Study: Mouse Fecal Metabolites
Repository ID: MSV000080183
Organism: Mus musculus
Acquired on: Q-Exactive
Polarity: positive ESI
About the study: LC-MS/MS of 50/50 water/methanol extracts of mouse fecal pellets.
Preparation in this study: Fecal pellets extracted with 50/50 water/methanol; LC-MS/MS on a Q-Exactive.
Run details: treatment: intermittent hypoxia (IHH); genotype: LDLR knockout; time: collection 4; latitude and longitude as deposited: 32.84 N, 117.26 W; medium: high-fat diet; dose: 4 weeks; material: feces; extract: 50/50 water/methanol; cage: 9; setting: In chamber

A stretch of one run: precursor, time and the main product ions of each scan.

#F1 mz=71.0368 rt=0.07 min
high, > 33 %: 56.9652. mid, 8–33 %: 55.0547, 67.5101. low, ≤ 8 %: 57.0577, 58.5050, 60.9580.

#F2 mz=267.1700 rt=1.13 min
high, > 33 %: 72.0810, 74.0603, 120.0809, 137.0600, 166.0863, 250.1435. mid, 8–33 %: 70.0654, 84.0808, 86.0965, 110.0714, 113.9637, 179.0702, 221.1285, 251.1471. low, ≤ 8 %: 56.0499, 131.9745, 136.0760, 167.0901.

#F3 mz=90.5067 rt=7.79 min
high, > 33 %: 88.0041, 89.0017. mid, 8–33 %: 57.9351, 72.9372, 87.0040. low, ≤ 8 %: 59.9306, 74.9375, 77.9987, 84.9456, 86.9411.

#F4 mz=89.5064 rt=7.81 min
high, > 33 %: 72.9372, 87.0040, 88.0041. mid, 8–33 %: 57.9352, 77.9988. low, ≤ 8 %: 55.9348, 56.9652, 71.9404, 74.9376, 74.9977, 84.9457, 86.0063.

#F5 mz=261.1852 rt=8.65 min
high, > 33 %: 237.9117, 261.1850. mid, 8–33 %: 57.0704, 84.9605, 116.0537. low, ≤ 8 %: 52.9250, 76.0836, 218.0901, 259.0370.

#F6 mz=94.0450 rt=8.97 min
high, > 33 %: 71.0294. mid, 8–33 %: 56.9656, 67.0550, 72.0281, 80.0345. low, ≤ 8 %: 53.9398, 54.0345, 62.0246, 64.9555, 68.0501, 81.0337, 84.0155.
